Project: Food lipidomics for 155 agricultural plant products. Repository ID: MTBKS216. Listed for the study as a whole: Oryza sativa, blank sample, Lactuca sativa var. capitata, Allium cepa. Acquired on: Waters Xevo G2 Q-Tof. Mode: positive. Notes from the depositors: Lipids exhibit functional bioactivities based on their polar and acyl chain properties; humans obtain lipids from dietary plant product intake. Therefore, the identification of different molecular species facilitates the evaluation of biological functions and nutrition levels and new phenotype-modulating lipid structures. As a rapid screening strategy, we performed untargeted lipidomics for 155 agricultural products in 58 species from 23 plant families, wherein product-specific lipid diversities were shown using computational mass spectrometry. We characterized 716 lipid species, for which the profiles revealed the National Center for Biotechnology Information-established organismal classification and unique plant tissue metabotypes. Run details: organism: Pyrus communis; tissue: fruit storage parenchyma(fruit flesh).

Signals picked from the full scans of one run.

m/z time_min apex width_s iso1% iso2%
155.117 12.19 3.8e2 3 - -
125.107 12.20 5.0e2 4 - -
428.379 12.20 3.3e2 1 - -
111.094 12.20 5.5e2 2 - -
195.121 12.22 3.7e2 2 - -
450.358 12.22 3.3e2 3 - -
714.508 12.22 2.5e2 2 - -
199.166 12.22 7.5e2 2 - -
279.163 12.23 3.5e2 5 - -
419.321 12.23 3.6e2 2 - -
199.172 12.24 3.8e2 1 - -
207.151 12.24 3.3e2 3 - -
697.474 12.24 3.0e2 3 - -
392.286 12.24 4.5e2 4 - -
125.112 12.24 2.8e2 2 - -
428.384 12.24 2.7e2 2 - -
171.146 12.25 5.7e2 3 - -
129.103 12.25 3.6e2 4 - -
111.094 12.25 3.4e2 1 - -
151.124 12.25 3.3e2 4 - -
125.108 12.26 4.0e2 3 - -
714.520 12.26 2.6e2 2 - -
183.148 12.27 4.9e2 3 - -
142.123 12.27 3.3e2 2 - -
155.120 12.27 6.1e2 2 - -
170.143 12.28 2.9e2 2 - -
190.956 12.28 6.1e2 2 - -
694.457 12.28 2.6e2 1 - -
413.264 12.28 2.3e2 4 - -
153.088 12.28 2.6e2 2 - -
167.038 12.29 2.4e2 2 - -
241.204 12.30 4.2e2 2 - -
1298.233 12.30 6.1e2 2 - -
114.093 12.31 7.4e2 1 - -
183.151 12.31 6.2e2 2 - -
139.122 12.31 6.2e2 2 - -
199.168 12.31 2.9e2 1 - -
125.106 12.31 5.6e2 4 - -
129.104 12.31 3.4e2 2 - -
301.210 12.32 5.1e2 2 - -
207.157 12.32 2.9e2 2 - -
450.357 12.33 3.0e2 2 - -
198.159 12.33 2.6e2 4 - -
151.121 12.34 4.3e2 3 - -
449.347 12.34 2.3e2 2 - -
149.022 12.34 6.5e2 4 - -
190.959 12.34 8.0e2 3 - -
301.218 12.34 3.4e2 2 - -
183.149 12.35 6.2e2 5 - -
139.117 12.35 3.0e2 2 - -
151.124 12.36 4.8e2 2 - -
450.364 12.36 3.6e2 2 - -
156.116 12.37 4.0e2 1 - -
427.385 12.37 6.8e2 4 - -
114.092 12.38 2.9e2 5 - -
199.166 12.38 2.7e2 2 - -
190.963 12.38 6.8e2 3 - -
167.035 12.40 2.8e2 4 - -
427.376 12.40 6.1e2 8 - -
128.102 12.40 2.7e2 2 - -
190.953 12.41 6.2e2 3 - -
183.155 12.41 5.0e2 2 - -
155.119 12.41 2.6e2 3 - -
147.934 12.42 8.2e2 4 - -
167.039 12.42 2.8e2 2 - -
213.147 12.42 2.6e2 2 - -
149.933 12.42 6.9e2 2 - -
171.149 12.42 4.7e2 6 - -
129.103 12.42 3.9e2 5 - -
392.288 12.43 4.8e2 3 - -
137.108 12.43 2.6e2 1 - -
151.124 12.44 4.3e2 3 - -
111.093 12.44 4.2e2 2 - -
158.153 12.44 2.4e2 2 - -
151.118 12.45 4.2e2 2 - -
142.124 12.45 3.8e2 4 - -
428.380 12.45 3.5e2 2 - -
689.498 12.45 2.6e2 3 - -
118.088 12.45 3.2e2 1 - -
207.153 12.45 2.9e2 4 - -
267.164 12.46 2.9e2 2 - -
450.358 12.47 2.3e2 8 - -
139.125 12.47 5.4e2 4 - -
338.338 12.47 5.1e2 2 - -
125.109 12.47 3.9e2 2 - -
251.180 12.47 3.2e2 2 - -
712.480 12.47 3.0e2 2 - -
190.958 12.48 8.1e2 4 - -
128.103 12.48 4.6e2 1 - -
167.035 12.49 4.2e2 2 - -
285.228 12.49 2.9e2 2 - -
165.138 12.49 2.8e2 1 - -
158.154 12.49 2.8e2 4 - -
301.209 12.50 4.2e2 3 - -
171.151 12.50 4.9e2 9 - -
279.155 12.51 3.1e2 1 - -
188.959 12.51 7.7e2 12 - -
167.040 12.51 2.7e2 2 - -
155.120 12.52 4.1e2 3 - -
279.161 12.52 3.5e2 2 - -
207.162 12.53 4.7e2 3 - -
392.296 12.53 2.7e2 2 - -
371.311 12.55 3.6e2 1 - -
199.167 12.55 3.4e2 4 - -
139.121 12.55 6.8e2 2 - -
190.959 12.56 8.5e2 4 - -
852.768 12.56 2.8e2 2 - -
151.121 12.56 5.5e2 2 - -
125.111 12.56 4.0e2 2 - -
690.517 12.57 3.7e2 1 - -
207.157 12.57 4.4e2 1 - -
251.186 12.58 3.1e2 2 - -
301.216 12.58 2.9e2 2 - -
206.152 12.58 2.6e2 1 - -
129.103 12.59 5.5e2 6 - -
125.106 12.59 5.8e2 3 - -
688.489 12.61 5.1e2 2 - -
155.116 12.61 4.0e2 2 - -
137.107 12.61 2.8e2 3 - -
156.142 12.61 2.5e2 3 - -
139.120 12.61 3.8e2 3 - -
128.105 12.62 5.8e2 3 - -
279.159 12.62 6.0e2 2 - -
114.085 12.62 3.8e2 1 - -
710.473 12.62 3.2e2 4 - -
301.216 12.63 2.8e2 2 - -
114.094 12.63 2.7e2 2 - -
167.032 12.63 2.3e2 2 - -
279.091 12.64 2.8e2 3 - -
137.104 12.64 2.8e2 3 - -
151.123 12.64 4.5e2 3 - -
241.201 12.64 3.2e2 3 - -
125.111 12.64 3.0e2 2 - -
207.163 12.65 2.5e2 2 - -
391.274 12.65 7.6e2 2 - -
139.125 12.65 3.9e2 3 - -
171.139 12.66 3.7e2 2 - -
183.147 12.67 3.8e2 6 - -
149.020 12.67 4.3e2 1 - -
125.105 12.67 2.5e2 2 - -
151.120 12.68 4.9e2 2 - -
114.093 12.69 3.0e2 3 - -
391.280 12.70 7.2e2 6 - -
125.108 12.70 3.6e2 4 - -
207.162 12.70 3.5e2 4 - -
688.489 12.70 2.9e2 3 - -
151.125 12.71 2.9e2 3 - -
139.120 12.71 5.2e2 3 - -
690.495 12.71 3.6e2 6 - -
118.087 12.72 2.5e2 2 - -
163.134 12.73 2.5e2 3 - -
188.959 12.73 8.1e2 6 - -
149.932 12.73 6.5e2 3 - -
111.094 12.73 3.4e2 5 - -
128.111 12.73 2.6e2 3 - -
688.496 12.74 4.1e2 2 - -
710.455 12.74 2.9e2 3 - -
114.092 12.74 2.8e2 2 - -
151.121 12.75 3.8e2 3 - -
391.288 12.76 6.0e2 2 - -
183.147 12.76 4.4e2 4 - -
688.479 12.77 4.3e2 1 - -
715.508 12.77 2.5e2 3 - -
149.025 12.78 4.6e2 4 - -
139.126 12.78 3.1e2 2 - -
125.110 12.78 2.5e2 1 - -
183.152 12.78 3.6e2 2 - -
301.220 12.78 3.5e2 1 - -
171.148 12.78 5.1e2 2 - -
190.957 12.79 7.5e2 3 - -
671.461 12.79 2.3e2 2 - -
712.495 12.80 3.9e2 1 - -
714.511 12.80 3.8e2 3 - -
129.104 12.80 3.1e2 8 - -
301.224 12.80 2.5e2 2 - -
716.526 12.81 3.6e2 2 - -
760.597 12.81 2.5e2 2 - -
188.964 12.82 4.3e2 3 - -
151.123 12.82 4.5e2 4 - -
693.442 12.83 2.7e2 2 - -
711.491 12.83 2.4e2 4 - -
149.024 12.84 3.0e2 2 - -
527.857 12.84 4.1e2 2 - -
171.153 12.85 7.0e2 2 - -
710.480 12.85 4.8e2 7 - -
149.027 12.85 4.6e2 1 - -
139.125 12.86 3.3e2 2 - -
156.118 12.86 2.3e2 2 - -
688.483 12.86 4.5e2 4 - -
169.140 12.88 4.2e2 2 - -
712.474 12.88 2.3e2 2 - -
234.058 12.89 2.4e2 3 - -
188.957 12.89 7.3e2 3 - -
139.121 12.90 8.5e2 1 - -
391.283 12.90 3.4e2 2 - -
714.513 12.92 2.6e2 3 - -
129.105 12.92 2.4e2 1 - -
186.043 12.94 2.9e2 3 - -
114.094 12.94 2.8e2 1 - -
712.488 12.94 2.6e2 2 - -
